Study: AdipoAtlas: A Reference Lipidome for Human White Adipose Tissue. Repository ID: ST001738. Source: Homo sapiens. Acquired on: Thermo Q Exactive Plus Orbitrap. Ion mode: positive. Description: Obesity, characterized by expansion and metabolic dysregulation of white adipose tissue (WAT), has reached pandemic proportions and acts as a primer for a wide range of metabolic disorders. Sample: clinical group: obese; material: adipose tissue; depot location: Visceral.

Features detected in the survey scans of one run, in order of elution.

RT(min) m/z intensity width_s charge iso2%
0.96 219.084 7.0e5 8 - -
0.96 478.844 6.4e5 3 - -
0.96 657.385 6.1e5 7 - -
0.96 507.794 5.6e5 5 - -
0.96 443.765 5.6e5 8 - -
0.96 241.204 5.6e5 3 - -
0.96 291.070 5.5e5 8 - -
0.96 377.725 5.5e5 3 - -
0.97 218.920 5.3e6 5 - -
0.97 650.396 4.8e6 7 2 -
0.97 352.897 4.6e6 5 - -
0.97 420.885 4.4e6 4 - -
0.97 488.872 2.8e6 4 - -
0.97 346.222 2.6e6 7 1 -
0.97 273.117 2.5e6 8 - -
0.97 452.278 2.5e6 8 2 -
0.97 694.422 2.4e6 7 2 -
0.97 634.876 2.2e6 5 1 -
0.97 243.942 1.9e6 6 - -
0.97 564.821 1.8e6 4 2 -
0.97 185.065 1.7e6 7 - -
0.97 630.860 1.4e6 4 2 -
0.97 422.882 1.3e6 5 - -
0.97 498.782 1.2e6 4 2 -
0.97 221.170 1.2e6 8 - -
0.97 181.010 1.2e6 9 - -
0.97 624.847 1.1e6 4 - -
0.97 534.312 9.2e5 9 - -
0.97 423.737 9.1e5 5 - -
0.97 367.207 9.0e5 8 - -
0.97 490.869 8.9e5 5 - -
0.97 410.856 8.5e5 4 - -
0.97 692.834 8.3e5 4 - -
0.97 415.241 7.5e5 8 2 -
0.97 485.621 7.5e5 4 3 -
0.97 838.838 6.7e5 4 - -
0.97 653.335 6.4e5 5 - -
0.97 674.886 6.4e5 4 2 -
0.97 558.857 6.2e5 4 - -
0.97 410.729 5.9e5 2 - -
0.97 359.713 5.8e5 5 - -
0.97 531.817 5.7e5 5 2 -
0.97 529.313 5.3e5 4 - -
0.98 540.330 5.4e6 7 2 -
0.98 518.317 4.7e6 7 2 -
0.98 421.259 4.3e6 8 2 -
0.98 246.206 4.2e6 8 1 -
0.98 566.889 4.1e6 4 1 -
0.98 192.160 4.1e6 8 1 -
0.98 672.409 3.9e6 7 2 -
0.98 496.304 3.9e6 8 2 -
0.98 136.048 3.2e6 9 - -
0.98 319.136 3.1e6 6 - -
0.98 236.072 2.9e6 8 - -
0.98 317.143 2.9e6 7 - -
0.98 483.635 2.7e6 7 - -
0.98 155.054 2.7e6 10 - -
0.98 361.169 2.3e6 6 - -
0.98 430.265 2.1e6 8 2 -
0.98 401.262 1.9e6 7 - -
0.98 503.294 1.8e6 6 2 -
0.98 498.644 1.8e6 7 3 -
0.98 542.808 1.6e6 5 2 -
0.98 333.207 1.6e6 8 2 -
0.98 354.894 1.5e6 4 - -
0.98 565.362 1.5e6 8 - -
0.98 520.795 1.4e6 4 2 -
0.98 107.967 1.4e6 6 - -
0.98 243.685 1.4e6 8 - -
0.98 459.267 1.4e6 7 2 -
0.98 423.275 1.3e6 8 - -
0.98 716.435 1.3e6 7 2 -
0.98 547.320 1.3e6 7 2 -
0.98 164.128 1.3e6 6 - -
0.98 154.097 1.2e6 8 - -
0.98 569.333 1.2e6 7 2 -
0.98 481.281 1.2e6 8 - -
0.98 242.925 1.2e6 6 - -
0.98 132.102 1.1e6 12 - -
0.98 357.698 1.1e6 5 - -
0.98 405.196 1.1e6 5 - -
0.98 565.283 1.1e6 5 - -
0.98 407.189 1.0e6 4 - -
0.98 455.936 1.0e6 3 3 -
0.98 401.724 9.9e5 5 - -
0.98 345.152 9.9e5 6 - -
0.98 609.309 9.8e5 4 - -
0.98 476.769 9.7e5 5 - -
0.98 591.346 9.5e5 7 2 -
0.98 454.755 9.1e5 6 2 -
0.98 514.637 9.1e5 4 3 -
0.98 770.850 8.9e5 5 - -
0.98 323.181 8.7e5 8 - -
0.98 150.113 8.6e5 9 - -
0.98 379.916 8.4e5 3 - -
0.98 557.012 8.2e5 8 3 -
0.98 499.962 8.0e5 4 3 -
0.98 525.288 8.0e5 5 - -
0.98 184.108 7.9e5 8 - -
0.98 140.068 7.9e5 7 - -
